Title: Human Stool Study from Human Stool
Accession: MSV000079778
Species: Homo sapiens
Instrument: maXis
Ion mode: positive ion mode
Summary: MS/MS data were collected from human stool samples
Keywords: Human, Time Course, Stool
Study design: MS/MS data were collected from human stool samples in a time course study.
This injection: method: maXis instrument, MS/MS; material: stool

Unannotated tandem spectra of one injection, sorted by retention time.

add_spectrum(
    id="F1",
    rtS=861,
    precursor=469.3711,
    x=[469.3741, 409.1882, 353.2162, 136.9773, 295.1152, 313.0789, 299.0586, 277.9041, 316.2912, 431.1844, 299.1101, 254.9768, 404.2931, 425.0727, 449.1979, 343.2085, 467.5361, 250.9617],
    ab=[999, 277, 156, 134, 130, 127, 121, 119, 115, 109, 107, 103, 103, 103, 103, 101, 101, 99]
)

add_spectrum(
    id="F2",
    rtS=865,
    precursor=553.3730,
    x=[313.1709, 553.3735, 263.1863, 550.6108, 409.1708, 314.2223, 312.1642, 314.1671, 551.3214, 313.2135, 396.8924, 131.1636, 401.1657, 183.1828, 315.1733, 381.3114, 311.2590, 439.2987],
    ab=[999, 293, 202, 153, 131, 109, 105, 101, 90, 85, 83, 81, 81, 75, 75, 75, 73, 70]
)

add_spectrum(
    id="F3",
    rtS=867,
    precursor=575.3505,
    x=[475.3380, 209.0485, 476.3395, 575.3571, 493.3547, 210.0543, 477.3439, 475.4201, 573.3997, 460.3117, 196.0412, 188.1634, 287.1374, 439.2190, 494.3498, 443.8510, 247.2089, 310.1549],
    ab=[999, 585, 279, 160, 133, 97, 80, 78, 68, 63, 63, 55, 52, 51, 51, 49, 48, 48]
)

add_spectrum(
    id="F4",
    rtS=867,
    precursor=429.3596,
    x=[165.0850, 191.0993, 167.0611, 205.1098, 177.0849, 243.0790, 163.1059, 427.2841, 427.3206, 177.1080, 261.1802, 135.0789, 127.1113, 149.0937, 205.1632, 305.8850, 107.0872, 233.1425],
    ab=[999, 354, 279, 262, 247, 239, 223, 219, 215, 204, 187, 185, 161, 155, 155, 146, 142, 142]
)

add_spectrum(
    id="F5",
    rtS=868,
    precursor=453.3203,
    x=[187.0304, 453.3176, 396.3515, 210.8075, 333.9327, 315.1810, 329.2454, 385.1555, 242.0481, 279.0924, 168.9586, 228.0798, 188.0370, 185.0141, 413.2292, 230.0503, 405.1074, 202.1196],
    ab=[999, 226, 127, 98, 78, 76, 74, 72, 71, 70, 69, 69, 67, 64, 64, 62, 62, 61]
)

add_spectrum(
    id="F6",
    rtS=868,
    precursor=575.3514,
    x=[475.3386, 209.0483, 476.3378, 493.3530, 575.3447, 477.3468, 144.9813, 210.0534, 543.3612, 209.0956, 476.0089, 475.4098, 493.8143, 343.2222, 449.2185, 132.9816, 177.1290, 279.1866],
    ab=[999, 510, 382, 135, 112, 92, 76, 61, 59, 55, 55, 54, 51, 50, 50, 50, 49, 47]
)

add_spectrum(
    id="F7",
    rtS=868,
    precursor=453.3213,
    x=[187.0309, 342.1624, 395.1546, 315.1807, 453.3154, 144.0303, 298.1036, 101.0691, 425.1486, 169.9883, 451.2683, 371.1576, 451.2388, 327.1492, 414.2517, 206.0408, 309.1088, 172.1252],
    ab=[999, 155, 154, 145, 142, 130, 130, 128, 123, 108, 101, 96, 95, 93, 93, 91, 90, 88]
)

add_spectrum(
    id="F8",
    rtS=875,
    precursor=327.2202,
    x=[327.2196, 233.8979, 325.1973, 220.8567, 158.9592, 228.8406, 108.0957, 96.9793, 249.8858, 286.3507, 202.0807, 226.1842, 118.9638, 168.9669, 238.8803, 286.2027, 132.0578, 211.8773],
    ab=[999, 274, 252, 215, 213, 167, 165, 143, 143, 140, 130, 130, 125, 125, 125, 123, 119, 119]
)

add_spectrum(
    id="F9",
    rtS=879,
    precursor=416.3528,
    x=[151.0702, 150.0625, 416.3521, 191.0996, 152.0760, 123.0775, 205.1158, 122.0671, 177.0830, 163.1150, 145.0927, 179.0947, 119.1152, 220.1349, 136.0825, 292.0894, 155.0815, 327.2176],
    ab=[999, 436, 272, 203, 199, 80, 79, 66, 57, 57, 44, 42, 41, 34, 34, 34, 33, 33]
)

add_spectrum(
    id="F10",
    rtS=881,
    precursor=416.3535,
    x=[151.0690, 191.1005, 416.3523, 150.0605, 152.0778, 177.0866, 137.0566, 95.0821, 164.0780, 163.0669, 173.0887, 201.1172, 402.3268, 214.9921, 250.1768, 325.2078, 239.0695, 346.2185],
    ab=[999, 442, 293, 260, 226, 178, 143, 142, 97, 95, 91, 88, 86, 84, 80, 79, 77, 77]
)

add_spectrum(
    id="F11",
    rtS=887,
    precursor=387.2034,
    x=[385.2724, 246.0791, 240.0455, 184.0231, 301.1031, 110.0990, 327.2470, 370.3026, 372.3257, 284.0909, 319.0893, 355.2092, 329.1231, 358.2314, 198.0542, 219.1249, 241.2604, 257.1454],
    ab=[999, 747, 593, 561, 552, 536, 495, 487, 487, 471, 471, 463, 455, 455, 430, 422, 406, 406]
)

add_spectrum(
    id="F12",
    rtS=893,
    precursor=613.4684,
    x=[613.4655, 319.2156, 321.2253, 320.2256, 409.1945, 610.7214, 299.1130, 329.1377, 139.1186, 610.3342, 475.3036, 362.1966, 319.3026, 610.0399, 611.5630, 611.8763, 317.2345, 611.4536],
    ab=[999, 319, 146, 135, 110, 109, 107, 104, 103, 103, 100, 98, 94, 91, 89, 89, 87, 87]
)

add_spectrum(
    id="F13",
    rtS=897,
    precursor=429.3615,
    x=[165.0858, 164.0789, 177.0865, 191.0997, 163.1055, 205.1154, 149.0937, 166.0887, 429.3589, 219.1314, 215.1339, 109.1004, 177.1275, 187.1075, 135.0750, 137.0920, 175.1070, 173.0894],
    ab=[999, 196, 164, 164, 151, 126, 126, 125, 123, 103, 83, 74, 72, 70, 66, 59, 58, 57]
)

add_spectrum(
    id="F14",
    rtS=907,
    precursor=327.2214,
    x=[327.2231, 233.8923, 279.1386, 256.2580, 325.2029, 115.9632, 192.8682, 109.1172, 202.8477, 156.1810, 253.8897, 240.8836, 217.8795, 204.8574, 169.0965, 230.8800, 185.8672, 158.0021],
    ab=[999, 175, 135, 133, 133, 127, 127, 123, 123, 119, 117, 113, 111, 109, 107, 107, 103, 101]
)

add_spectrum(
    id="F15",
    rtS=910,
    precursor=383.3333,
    x=[383.3333, 187.1170, 188.1202, 199.1133, 368.3129, 369.3159, 213.1250, 174.1135, 214.8481, 93.9635, 228.0871, 200.1227, 214.1729, 145.0206, 324.0131, 300.1395, 173.1057, 188.1481],
    ab=[999, 550, 130, 115, 80, 70, 66, 58, 49, 46, 45, 44, 44, 43, 43, 42, 41, 41]
)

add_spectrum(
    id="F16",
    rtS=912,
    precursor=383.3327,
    x=[383.3329, 187.1178, 368.3070, 186.1109, 369.3169, 188.1205, 174.1102, 200.1221, 213.1335, 199.1506, 201.0796, 171.2020, 173.0771, 215.2419, 251.1169, 215.2623, 293.1015, 140.1246],
    ab=[999, 680, 153, 98, 89, 88, 70, 46, 38, 35, 34, 33, 31, 30, 29, 29, 29, 29]
)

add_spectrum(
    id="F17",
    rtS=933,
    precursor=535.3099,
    x=[264.2609, 535.3106, 282.2772, 252.2645, 520.4951, 265.2756, 83.9383, 409.1678, 533.4734, 326.8219, 262.1311, 484.2806, 331.2206, 468.0589, 229.1067, 325.1638, 255.0512, 282.3236],
    ab=[999, 174, 169, 137, 110, 100, 87, 75, 70, 65, 63, 62, 60, 60, 59, 58, 57, 56]
)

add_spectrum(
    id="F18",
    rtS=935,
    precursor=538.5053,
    x=[264.2619, 265.2651, 282.2697, 252.2648, 520.5079, 266.2700, 521.5012, 283.2657, 252.3035, 535.3152, 265.2007, 168.9912, 296.2886, 215.1317, 536.5015, 264.3242, 137.1294, 503.5160],
    ab=[999, 230, 210, 147, 101, 95, 87, 80, 78, 73, 70, 68, 67, 63, 58, 57, 56, 56]
)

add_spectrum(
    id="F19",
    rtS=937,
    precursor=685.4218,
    x=[685.4261, 682.4466, 682.5349, 414.1756, 351.2220, 244.9944, 247.8275, 313.1866, 245.1157, 430.0860, 669.5112, 683.1055, 605.2179, 609.3718, 265.3110, 600.2452, 676.0280, 412.1513],
    ab=[999, 65, 40, 39, 37, 34, 33, 32, 31, 30, 30, 30, 29, 28, 27, 27, 27, 26]
)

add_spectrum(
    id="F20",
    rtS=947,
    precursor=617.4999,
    x=[617.5016, 321.2319, 615.4238, 321.2824, 322.2337, 338.8076, 317.1716, 319.2743, 107.9068, 570.9885, 123.1177, 321.3127, 438.7792, 264.2605, 318.2380, 434.0619, 161.0929, 321.9080],
    ab=[999, 641, 102, 89, 87, 84, 80, 72, 70, 69, 67, 67, 61, 59, 59, 59, 58, 58]
)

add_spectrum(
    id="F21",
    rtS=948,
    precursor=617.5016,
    x=[617.4982, 321.2331, 322.2358, 322.2720, 323.2337, 413.0854, 437.1196, 235.9731, 231.1008, 601.3531, 609.6093, 428.1603, 342.8075, 203.0674, 308.1844, 419.3100, 299.0719, 345.1264],
    ab=[999, 757, 175, 172, 106, 104, 103, 98, 93, 93, 93, 91, 89, 88, 84, 84, 83, 83]
)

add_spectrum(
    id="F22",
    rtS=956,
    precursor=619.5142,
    x=[619.5167, 323.2483, 617.4856, 179.0231, 247.2064, 315.1824, 615.4597, 604.8640, 617.6906, 174.0240, 410.1744, 617.3806, 124.0815, 249.1542, 553.2796, 324.2479, 490.3126, 364.1448],
    ab=[999, 199, 97, 80, 80, 79, 79, 78, 78, 76, 74, 72, 70, 70, 69, 66, 66, 65]
)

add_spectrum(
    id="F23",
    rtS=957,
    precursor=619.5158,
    x=[619.5170, 323.2524, 366.2190, 498.2319, 520.4863, 267.8439, 143.9994, 384.9588, 270.3285, 315.1790, 279.0851, 336.2194, 617.4219, 276.0781, 605.2505, 164.9138, 200.9518, 617.6069],
    ab=[999, 772, 136, 124, 110, 107, 98, 98, 93, 93, 92, 92, 88, 87, 87, 85, 85, 85]
)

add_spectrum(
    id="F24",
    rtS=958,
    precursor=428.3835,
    x=[428.3823, 369.1960, 229.1534, 202.9971, 301.1250, 143.0802, 293.1009, 341.1433, 245.1109, 163.1090, 176.0042, 359.2131, 159.1151, 205.1239, 220.1681, 174.9799, 384.3524, 345.0829],
    ab=[999, 158, 137, 131, 127, 120, 112, 112, 110, 108, 108, 106, 104, 104, 99, 93, 93, 91]
)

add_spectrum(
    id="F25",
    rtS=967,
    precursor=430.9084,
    x=[158.9614, 226.9511, 294.9281, 429.3147, 428.3759, 297.1100, 90.9750, 158.8572, 428.2484, 250.8897, 231.0564, 215.0984, 147.0039, 161.0115, 290.9443, 294.9657, 161.1225, 295.0032],
    ab=[999, 634, 291, 183, 120, 112, 111, 111, 104, 101, 100, 98, 96, 96, 96, 95, 93, 93]
)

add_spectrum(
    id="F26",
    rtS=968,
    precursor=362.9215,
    x=[158.9616, 226.9485, 90.9732, 227.0145, 272.1655, 289.2041, 227.9577, 360.2642, 361.2246, 161.1174, 232.1151, 286.1463, 360.3472, 275.0226, 206.9730, 114.0058, 156.9887, 329.2403],
    ab=[999, 504, 116, 107, 106, 106, 102, 99, 99, 97, 97, 96, 94, 92, 89, 87, 87, 86]
)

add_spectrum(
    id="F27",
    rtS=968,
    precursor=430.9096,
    x=[158.9626, 226.9479, 90.9777, 429.3338, 226.8366, 148.9673, 414.3727, 158.1515, 311.3004, 136.9676, 168.9820, 155.0348, 165.0883, 102.0365, 295.9394, 175.1116, 227.9545, 207.9608],
    ab=[999, 452, 136, 100, 87, 76, 71, 70, 69, 67, 66, 63, 63, 62, 62, 61, 61, 60]
)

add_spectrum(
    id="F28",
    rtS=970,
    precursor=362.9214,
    x=[158.9622, 226.9485, 90.9756, 226.9835, 160.9939, 268.0462, 200.1556, 279.0426, 167.9991, 318.9137, 320.1573, 229.0666, 260.0971, 99.0767, 291.1581, 304.2934, 161.1251, 168.9963],
    ab=[999, 569, 207, 128, 120, 120, 110, 107, 102, 98, 97, 95, 93, 92, 90, 90, 88, 87]
)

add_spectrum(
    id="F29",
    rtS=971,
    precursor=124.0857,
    x=[124.0855, 107.0586, 107.0769, 95.0546, 109.0709, 108.0707, 122.0796, 121.9567, 111.8935],
    ab=[999, 131, 114, 93, 93, 87, 84, 74, 73]
)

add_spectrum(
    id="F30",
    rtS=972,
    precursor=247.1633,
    x=[124.0857, 148.0851, 107.0593, 165.1111, 125.0882, 189.1111],
    ab=[999, 349, 142, 111, 87, 48]
)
